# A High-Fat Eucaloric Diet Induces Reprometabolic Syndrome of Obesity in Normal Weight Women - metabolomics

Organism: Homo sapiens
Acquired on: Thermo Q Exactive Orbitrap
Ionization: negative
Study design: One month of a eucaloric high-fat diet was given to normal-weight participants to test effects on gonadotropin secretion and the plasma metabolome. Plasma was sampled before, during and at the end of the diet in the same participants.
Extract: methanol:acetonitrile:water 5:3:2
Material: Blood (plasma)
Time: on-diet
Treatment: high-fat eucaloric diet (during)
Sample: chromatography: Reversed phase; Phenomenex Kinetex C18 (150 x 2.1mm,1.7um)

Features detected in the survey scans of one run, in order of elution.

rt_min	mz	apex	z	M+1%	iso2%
3.96	117.066	6.5e4	-	-	-
3.96	129.003	4.1e4	-	-	-
3.96	173.008	3.5e4	-	-	-
3.96	119.932	2.6e4	-	-	-
3.97	234.920	1.7e5	-	-	-
3.97	244.925	8.4e4	-	-	-
3.97	289.897	6.0e4	-	-	-
3.97	312.899	4.7e4	-	-	-
3.97	234.865	3.4e4	-	-	-
3.97	212.901	3.2e4	-	-	-
3.98	161.913	1.5e5	-	-	-
3.98	147.920	5.4e4	-	-	-
3.98	300.900	4.5e4	-	-	-
3.98	233.924	4.2e4	-	-	-
3.98	182.961	3.9e4	-	-	-
3.98	162.030	3.2e4	-	-	-
3.98	69.016	2.7e4	-	-	-
3.98	255.949	2.4e4	-	-	-
3.98	199.919	6.9e4	-	-	-
3.98	230.909	6.6e4	-	-	-
3.98	203.067	3.2e4	-	-	-
3.99	132.029	9.2e4	-	-	-
3.99	238.913	3.9e4	-	-	-
3.99	90.932	3.1e4	-	-	-
3.99	261.073	2.9e4	-	-	-
3.99	191.947	2.9e4	-	-	-
3.99	92.032	1.0e5	-	-	-
3.99	98.954	9.5e4	-	-	-
3.99	215.093	4.0e4	-	-	-
3.99	199.883	3.7e4	-	-	-
4.00	188.949	4.1e4	-	-	-
4.00	96.044	3.7e4	-	-	-
4.00	255.100	2.7e4	-	-	-
4.01	135.894	2.4e5	-	-	-
4.01	196.885	2.2e5	-	-	-
4.01	275.881	1.2e5	-	-	-
4.01	197.903	1.2e5	-	-	-
4.01	132.899	1.2e5	-	-	-
4.01	137.891	8.9e4	-	-	-
4.01	256.927	6.6e4	-	-	-
4.01	316.890	6.4e4	-	-	-
4.01	164.934	5.6e4	-	-	-
4.01	270.943	5.0e4	-	-	-
4.01	153.913	4.2e4	-	-	-
4.01	175.861	4.1e4	-	-	-
4.01	260.902	3.8e4	-	-	-
4.01	197.885	3.7e4	-	-	-
4.01	118.943	3.5e4	-	-	-
4.01	157.005	2.6e4	-	-	-
4.01	158.949	2.4e4	-	-	-
4.01	276.879	4.5e4	-	-	-
4.03	111.007	2.6e4	-	-	-
4.04	226.073	3.8e4	-	-	-
4.05	96.975	4.8e4	-	-	-
4.05	162.967	6.2e4	-	-	-
4.05	201.858	3.7e4	-	-	-
4.05	139.069	2.7e4	-	-	-
4.05	297.829	2.6e4	-	-	-
4.06	217.854	3.5e5	-	-	-
4.06	214.859	1.7e5	-	-	-
4.06	200.858	1.5e5	-	-	-
4.06	316.779	1.3e5	1	30	-
4.06	292.837	1.1e5	-	-	-
4.06	334.798	1.1e5	-	-	-
4.06	242.911	4.6e4	-	-	-
4.06	206.961	3.2e4	-	-	-
4.06	96.983	2.5e4	-	-	-
4.06	112.998	2.5e4	-	-	-
4.06	164.057	2.3e4	-	-	-
4.07	218.853	1.1e5	-	-	-
4.07	125.071	5.8e4	-	-	-
4.07	176.057	5.6e4	-	-	-
4.07	98.043	5.3e4	-	-	-
4.07	154.974	4.6e4	-	-	-
4.07	213.078	4.6e4	-	-	-
4.07	171.077	4.0e4	-	-	-
4.07	108.027	3.3e4	-	-	-
4.07	240.089	2.5e4	-	-	-
4.07	99.055	2.3e4	-	-	-
4.07	106.043	4.3e4	-	-	-
4.08	211.073	2.8e4	-	-	-
4.09	189.078	2.2e5	-	-	-
4.09	340.796	1.7e5	-	-	-
4.09	274.884	8.2e4	-	-	-
4.09	210.921	6.0e4	-	-	-
4.09	293.892	4.2e4	-	-	-
4.09	149.071	3.5e4	-	-	-
4.09	244.084	3.4e4	-	-	-
4.09	242.105	3.0e4	-	-	-
4.09	281.249	2.9e4	-	-	-
4.09	228.089	6.7e4	-	-	-
4.09	172.051	5.5e4	-	-	-
4.09	185.046	4.0e4	-	-	-
4.09	179.093	3.2e4	-	-	-
4.09	204.928	2.8e4	-	-	-
4.10	188.082	2.3e4	-	-	-
4.11	285.990	1.2e5	-	-	-
4.11	339.796	9.5e4	-	-	-
4.11	162.967	7.0e4	-	-	-
4.11	336.796	6.4e4	-	-	-
4.11	137.054	5.3e4	-	-	-
4.11	165.066	3.7e4	-	-	-
4.11	77.013	3.2e4	-	-	-
4.11	195.088	3.2e4	-	-	-
4.11	286.998	3.1e4	-	-	-
4.11	246.100	3.1e4	-	-	-
4.11	230.068	2.8e4	-	-	-
4.11	112.998	2.5e4	-	-	-
4.11	337.797	1.0e5	-	-	-
4.11	153.066	5.7e4	-	-	-
4.11	164.065	3.9e4	-	-	-
4.11	218.068	3.8e4	-	-	-
4.11	146.046	3.6e4	-	-	-
4.11	341.796	3.3e4	-	-	-
4.12	88.987	2.0e5	-	-	-
4.12	133.040	1.8e5	-	-	-
4.12	166.061	1.6e5	-	-	-
4.12	187.062	1.4e5	-	-	-
4.12	338.795	1.2e5	-	-	-
4.12	78.958	1.0e5	-	-	-
4.12	196.894	7.5e4	-	-	-
4.12	147.030	6.4e4	-	-	-
4.12	158.035	6.3e4	-	-	-
4.12	132.019	6.1e4	-	-	-
4.12	196.905	5.7e4	-	-	-
4.12	190.062	5.4e4	-	-	-
4.12	108.044	4.8e4	-	-	-
4.12	199.850	4.0e4	-	-	-
4.12	145.040	4.0e4	-	-	-
4.12	132.980	3.3e4	-	-	-
4.12	92.013	3.2e4	-	-	-
4.12	292.892	3.0e4	-	-	-
4.12	231.088	3.0e4	-	-	-
4.12	121.039	3.7e5	-	-	-
4.12	174.946	2.7e5	-	-	-
4.12	175.062	2.5e5	-	-	-
4.12	132.922	2.4e5	-	-	-
4.12	160.051	1.7e5	-	-	-
4.12	154.061	1.7e5	-	-	-
4.12	98.035	1.6e5	-	-	-
4.12	179.057	1.2e5	-	-	-
4.12	94.028	1.1e5	-	-	-
4.12	193.072	1.1e5	-	-	-
4.12	112.039	1.1e5	-	-	-
4.12	137.046	9.2e4	-	-	-
4.12	168.077	7.5e4	-	-	-
4.12	117.020	7.5e4	-	-	-
4.12	288.899	7.2e4	-	-	-
4.12	147.055	6.1e4	-	-	-
4.12	207.088	5.1e4	-	-	-
4.12	203.057	4.9e4	-	-	-
4.12	165.041	4.6e4	-	-	-
4.12	199.062	4.6e4	-	-	-
4.12	201.904	4.0e4	-	-	-
4.12	220.084	3.8e4	-	-	-
4.12	150.889	3.4e4	-	-	-
4.12	169.908	3.4e4	-	-	-
4.12	145.922	3.3e4	-	-	-
4.12	226.073	3.3e4	-	-	-
4.12	143.914	3.0e4	-	-	-
4.12	198.901	2.9e4	-	-	-
4.12	116.941	2.9e4	-	-	-
4.12	258.941	2.7e4	-	-	-
4.12	168.910	2.4e4	-	-	-
4.13	151.061	8.5e4	-	-	-
4.13	217.073	5.1e4	-	-	-
4.13	232.084	5.0e4	-	-	-
4.13	139.061	4.8e4	-	-	-
4.13	229.084	3.5e4	-	-	-
4.14	167.057	4.9e4	-	-	-
4.15	162.030	4.3e4	-	-	-
4.15	84.021	4.3e4	-	-	-
4.15	117.932	3.1e4	-	-	-
4.15	234.886	2.6e4	-	-	-
4.16	182.961	4.0e4	-	-	-
4.17	162.954	8.6e4	-	-	-
4.17	256.946	3.2e4	-	-	-
4.17	198.918	3.0e4	-	-	-
4.17	136.039	2.5e4	-	-	-
4.17	236.992	3.2e5	-	-	-
4.17	240.933	2.5e5	-	-	-
4.17	119.024	2.1e5	-	-	-
4.17	180.965	1.8e5	-	-	-
4.17	210.958	1.6e5	-	-	-
4.17	144.998	1.5e5	-	-	-
4.17	254.949	1.4e5	-	-	-
4.17	224.974	1.3e5	-	-	-
4.17	194.981	1.2e5	-	-	-
4.17	209.961	1.2e5	-	-	-
4.17	188.009	1.2e5	-	-	-
4.17	223.976	1.1e5	-	-	-
4.17	134.959	1.0e5	-	-	-
4.17	159.014	8.7e4	-	-	-
4.17	242.930	6.5e4	-	-	-
4.17	342.799	6.4e4	-	-	-
4.17	238.989	6.0e4	-	-	-
4.17	181.072	5.5e4	-	-	-
4.17	117.003	4.9e4	-	-	-
4.17	204.904	4.6e4	-	-	-
4.17	219.088	4.5e4	-	-	-
